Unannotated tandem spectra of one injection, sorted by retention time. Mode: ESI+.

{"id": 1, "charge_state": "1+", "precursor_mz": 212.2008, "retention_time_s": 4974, "msms": {"58.035": 0.219, "111.130": 0.050, "138.105": 0.143, "141.154": 1.000, "142.030": 0.066, "148.154": 0.191, "153.115": 0.118, "166.182": 0.518, "169.105": 0.057, "179.155": 0.091, "184.182": 0.046, "194.194": 0.292, "195.202": 0.184}}

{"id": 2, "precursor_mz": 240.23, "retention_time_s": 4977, "msms": {"83.086": 0.056, "100.132": 0.510, "140.179": 0.171, "141.161": 0.159, "154.176": 0.089, "166.195": 0.104, "168.095": 0.104, "180.188": 0.448, "181.161": 0.857, "182.052": 1.000, "184.096": 0.075, "194.168": 0.409, "199.104": 0.085, "207.231": 0.177, "223.206": 0.556}}

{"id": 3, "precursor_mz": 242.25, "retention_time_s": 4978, "msms": {"130.138": 0.048, "143.182": 0.471, "156.187": 0.093, "182.098": 0.647, "182.957": 0.370, "184.145": 1.000, "196.178": 0.129, "197.095": 0.048, "199.974": 0.084, "224.162": 0.229, "225.182": 0.103, "226.233": 0.043}}

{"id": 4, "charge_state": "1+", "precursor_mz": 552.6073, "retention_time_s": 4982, "msms": {"270.293": 0.053, "297.339": 0.180, "496.437": 0.078, "534.701": 1.000, "535.803": 0.671}}

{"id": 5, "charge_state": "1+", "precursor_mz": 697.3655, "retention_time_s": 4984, "msms": {"163.072": 0.041, "305.362": 0.147, "311.377": 0.236, "323.304": 1.000, "324.319": 0.056, "340.014": 0.278, "411.391": 0.066, "414.483": 0.045, "524.471": 0.045, "549.533": 0.043, "552.665": 0.081, "580.618": 0.267, "599.635": 0.065, "612.454": 0.061, "639.642": 0.052, "661.479": 0.055, "678.528": 0.148, "679.577": 0.292, "680.466": 0.805, "689.114": 0.044}}

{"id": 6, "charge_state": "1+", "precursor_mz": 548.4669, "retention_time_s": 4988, "msms": {"121.069": 0.070, "179.116": 0.099, "195.152": 0.151, "217.266": 0.062, "234.225": 0.085, "239.128": 0.061, "270.331": 0.070, "297.261": 0.113, "305.288": 0.056, "307.294": 0.104, "311.355": 0.124, "348.415": 0.055, "376.730": 0.110, "406.927": 0.124, "416.274": 0.123, "436.359": 0.117, "437.228": 0.095, "456.516": 0.101, "461.367": 0.190, "463.245": 0.056, "467.008": 0.068, "469.379": 0.127, "474.223": 0.149, "475.449": 0.172, "476.862": 0.053, "483.423": 0.086, "488.346": 0.083, "489.430": 0.105, "490.406": 0.299, "491.986": 0.070, "507.415": 0.073, "513.399": 0.113, "514.369": 0.109, "530.562": 1.000, "531.512": 0.953, "532.360": 0.125}}

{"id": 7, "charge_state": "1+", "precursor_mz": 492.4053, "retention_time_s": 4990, "msms": {"105.090": 0.045, "122.143": 0.066, "141.046": 0.111, "162.141": 0.056, "175.025": 0.112, "183.141": 0.052, "230.188": 0.042, "236.250": 0.136, "262.971": 0.055, "264.270": 0.042, "265.318": 0.050, "286.296": 0.087, "290.107": 0.084, "307.276": 0.064, "325.291": 0.131, "328.293": 0.048, "329.379": 0.074, "340.651": 0.040, "350.418": 0.135, "359.350": 0.098, "371.205": 0.069, "392.788": 0.144, "427.995": 0.129, "429.135": 0.070, "433.320": 0.374, "434.377": 0.346, "447.476": 0.875, "448.955": 0.059, "457.472": 0.046, "458.464": 0.086, "465.786": 0.077, "474.480": 1.000, "475.422": 0.388, "476.500": 0.148, "484.014": 0.139}}

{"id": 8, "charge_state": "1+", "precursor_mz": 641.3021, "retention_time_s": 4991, "msms": {"267.266": 0.567, "283.250": 0.072, "284.275": 0.047, "339.981": 0.182, "439.449": 0.045, "469.350": 0.056, "510.581": 0.048, "524.675": 0.305, "525.704": 0.077, "549.933": 0.059, "594.790": 0.042, "607.459": 0.042, "623.134": 0.267, "624.278": 1.000, "633.198": 0.056}}

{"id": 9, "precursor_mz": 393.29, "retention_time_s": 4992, "msms": {"72.103": 0.040, "149.032": 0.271, "150.104": 0.175, "151.100": 0.142, "155.132": 0.044, "168.071": 0.050, "169.134": 0.074, "263.015": 0.064, "280.117": 0.216, "281.228": 0.327, "335.309": 0.052, "376.323": 1.000}}

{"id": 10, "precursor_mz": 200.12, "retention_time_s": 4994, "msms": {"86.088": 0.312, "99.124": 0.053, "103.137": 0.212, "140.174": 0.406, "141.117": 0.040, "154.121": 0.219, "157.196": 0.083, "159.046": 0.156, "160.200": 0.050, "167.100": 0.082, "183.186": 1.000}}

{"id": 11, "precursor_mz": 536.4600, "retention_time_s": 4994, "msms": {"149.045": 0.059, "281.051": 0.117, "299.062": 0.071, "302.908": 0.107, "304.905": 0.055, "320.920": 0.120, "322.915": 0.052, "358.844": 0.085, "374.839": 0.043, "415.037": 0.085, "417.857": 0.442, "418.859": 0.082, "433.852": 0.094, "434.860": 0.080, "451.862": 0.098, "476.870": 1.000, "477.872": 0.178}}

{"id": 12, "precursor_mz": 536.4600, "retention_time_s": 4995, "msms": {"281.088": 0.288, "299.184": 0.046, "417.927": 0.110, "475.895": 0.223, "476.892": 0.248, "477.911": 0.145, "494.778": 0.141, "501.327": 0.076, "503.090": 0.632, "504.113": 0.090, "518.613": 0.442, "519.232": 1.000, "520.131": 0.246}}

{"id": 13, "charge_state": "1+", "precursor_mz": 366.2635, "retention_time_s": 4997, "msms": {"124.089": 0.078, "137.103": 0.150, "149.153": 0.074, "153.154": 0.067, "154.176": 0.060, "171.202": 0.129, "177.002": 0.105, "197.196": 0.105, "199.250": 0.057, "211.150": 0.118, "240.208": 0.051, "247.009": 0.056, "249.208": 0.165, "250.988": 0.148, "265.089": 0.058, "267.274": 0.169, "279.240": 0.103, "282.072": 0.065, "297.174": 0.131, "305.122": 0.091, "306.330": 0.145, "307.349": 0.096, "308.316": 0.226, "309.052": 0.688, "319.791": 0.058, "321.400": 0.068, "322.254": 0.072, "323.723": 0.077, "331.319": 0.171, "334.148": 0.067, "340.078": 0.220, "348.315": 1.000, "349.304": 0.909, "350.353": 0.048}}

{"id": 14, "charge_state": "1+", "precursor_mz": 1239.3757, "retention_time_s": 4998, "msms": {"546.660": 0.117, "840.540": 0.067, "897.929": 0.123, "929.863": 0.063, "955.259": 0.079, "959.670": 0.136, "979.712": 0.128, "1011.894": 0.184, "1026.886": 0.122, "1040.138": 0.122, "1065.062": 0.142, "1066.480": 0.126, "1068.339": 0.106, "1071.042": 0.056, "1082.976": 0.079, "1091.478": 0.042, "1119.398": 0.154, "1194.888": 0.180, "1203.491": 0.141, "1222.246": 1.000, "1223.564": 0.291}}

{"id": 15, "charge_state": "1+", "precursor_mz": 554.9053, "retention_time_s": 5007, "msms": {"297.336": 0.086, "298.362": 0.060, "353.244": 0.040, "354.410": 0.043, "497.201": 0.046, "536.681": 0.262, "537.919": 1.000}}

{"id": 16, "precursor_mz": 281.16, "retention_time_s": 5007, "msms": {"108.108": 0.086, "149.024": 0.721, "150.027": 0.908, "151.028": 1.000, "264.238": 0.196, "281.162": 0.223}}

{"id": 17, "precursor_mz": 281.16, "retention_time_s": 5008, "msms": {"149.072": 0.095, "150.082": 0.085, "151.014": 0.153, "205.046": 0.156, "206.056": 0.368, "207.043": 1.000, "263.210": 0.132, "264.311": 0.060}}

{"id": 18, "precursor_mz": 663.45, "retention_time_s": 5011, "msms": {"551.373": 0.197, "607.459": 1.000, "646.815": 0.086}}

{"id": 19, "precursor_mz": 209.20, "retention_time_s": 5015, "msms": {"149.019": 1.000, "167.005": 0.695, "182.236": 0.079, "191.096": 0.846}}

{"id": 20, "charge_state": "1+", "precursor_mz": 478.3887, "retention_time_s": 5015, "msms": {"102.128": 0.179, "103.131": 0.055, "167.994": 0.128, "263.902": 0.105, "304.905": 0.212, "322.914": 0.281, "360.839": 0.444, "418.858": 0.063, "419.853": 1.000}}

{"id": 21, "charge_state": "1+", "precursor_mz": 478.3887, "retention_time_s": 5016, "msms": {"123.123": 0.077, "127.105": 0.064, "168.111": 0.106, "240.202": 0.082, "250.197": 0.057, "251.020": 0.082, "256.203": 0.061, "278.269": 0.066, "279.202": 0.050, "293.344": 0.092, "294.756": 0.090, "306.276": 0.068, "316.213": 0.060, "327.316": 0.076, "348.283": 0.063, "350.404": 0.047, "363.375": 0.096, "375.218": 0.052, "382.342": 0.067, "391.301": 0.054, "392.454": 0.108, "393.711": 0.073, "403.467": 0.067, "405.075": 0.054, "408.297": 0.071, "409.286": 0.155, "415.786": 0.059, "419.694": 0.202, "420.941": 0.154, "422.352": 0.064, "436.894": 0.246, "442.930": 0.096, "454.310": 0.058, "460.412": 1.000, "461.355": 0.396, "462.037": 0.072}}

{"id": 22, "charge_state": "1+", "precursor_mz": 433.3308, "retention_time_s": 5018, "msms": {"85.106": 0.456, "99.109": 0.205, "127.113": 0.624, "141.122": 0.830, "148.993": 0.275, "275.079": 1.000, "288.176": 0.048, "289.163": 0.807, "293.243": 0.259, "307.259": 0.238, "320.929": 0.046, "415.355": 0.062, "416.357": 0.052}}

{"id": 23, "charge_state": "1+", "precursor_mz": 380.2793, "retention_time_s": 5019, "msms": {"99.083": 0.057, "108.100": 0.054, "131.058": 0.128, "139.130": 0.065, "165.127": 0.095, "179.190": 0.092, "211.210": 0.060, "239.001": 0.086, "250.120": 0.094, "258.164": 0.168, "266.320": 0.045, "268.175": 0.207, "288.309": 0.045, "290.206": 0.044, "297.255": 0.099, "310.319": 0.091, "317.142": 0.127, "321.261": 0.568, "322.278": 0.245, "323.057": 0.107, "338.015": 0.154, "344.302": 0.133, "346.331": 0.128, "351.275": 0.097, "362.328": 1.000, "363.407": 0.552}}

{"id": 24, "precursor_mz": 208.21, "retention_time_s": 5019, "msms": {"207.193": 0.008, "208.092": 0.005, "208.101": 0.007, "208.137": 0.008, "208.170": 0.217, "208.206": 1.000, "208.238": 0.006}}

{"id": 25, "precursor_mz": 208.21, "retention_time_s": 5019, "msms": {"148.190": 0.088, "149.124": 0.377, "167.029": 0.299, "190.051": 0.489, "191.113": 1.000}}

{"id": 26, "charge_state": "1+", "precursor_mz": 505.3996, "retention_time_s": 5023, "msms": {"115.026": 0.053, "171.101": 0.046, "175.126": 0.051, "184.231": 0.070, "198.207": 0.082, "251.253": 0.216, "281.210": 0.068, "295.135": 0.042, "362.215": 0.045, "370.928": 0.047, "373.444": 0.085, "390.340": 0.084, "393.443": 0.124, "395.315": 0.065, "402.491": 0.058, "404.380": 0.186, "417.272": 0.087, "426.207": 0.079, "429.981": 0.065, "431.438": 0.044, "443.136": 0.052, "445.429": 0.146, "446.348": 0.122, "447.400": 0.465, "459.491": 0.061, "462.138": 0.137, "468.124": 0.081, "469.273": 0.138, "486.885": 0.231, "487.593": 1.000, "488.556": 0.648, "497.566": 0.334}}

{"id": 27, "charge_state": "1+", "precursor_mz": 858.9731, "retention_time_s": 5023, "msms": {"858.395": 0.005, "858.469": 0.005, "858.546": 0.006, "858.619": 0.006, "858.698": 0.007, "858.973": 1.000, "859.232": 0.005, "859.307": 0.007, "859.384": 0.006, "859.456": 0.005}}

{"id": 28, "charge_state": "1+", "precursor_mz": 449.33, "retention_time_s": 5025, "msms": {"85.107": 0.453, "99.123": 0.292, "100.100": 0.169, "142.151": 0.847, "143.184": 0.209, "149.054": 0.066, "150.177": 0.076, "288.082": 0.064, "289.234": 0.366, "290.182": 1.000, "291.234": 0.997, "307.254": 0.055, "308.228": 0.351, "309.230": 0.405, "371.380": 0.043, "390.387": 0.045, "431.454": 0.213}}

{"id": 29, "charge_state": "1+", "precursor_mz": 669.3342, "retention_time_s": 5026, "msms": {"283.312": 0.128, "295.272": 0.924, "340.143": 0.276, "367.240": 0.050, "436.113": 0.095, "469.362": 0.045, "537.765": 0.086, "550.858": 0.064, "552.734": 0.401, "611.491": 0.064, "642.391": 0.047, "650.663": 0.105, "651.660": 0.429, "652.454": 1.000}}

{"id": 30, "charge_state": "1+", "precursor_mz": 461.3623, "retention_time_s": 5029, "msms": {"83.119": 0.074, "85.120": 0.415, "99.109": 0.592, "141.113": 1.000, "149.020": 0.148, "155.120": 0.676, "167.074": 0.053, "289.147": 0.980, "303.084": 0.967, "307.257": 0.565, "321.206": 0.467, "403.299": 0.045}}

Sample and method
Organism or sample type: Homo sapiens
Acquired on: LTQ Orbitrap Velos
Time: 36 h
Material: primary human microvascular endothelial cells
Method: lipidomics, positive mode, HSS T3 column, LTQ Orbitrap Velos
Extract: MPLEx chloroform phase (lipids)
Treatment: mock infection
Project: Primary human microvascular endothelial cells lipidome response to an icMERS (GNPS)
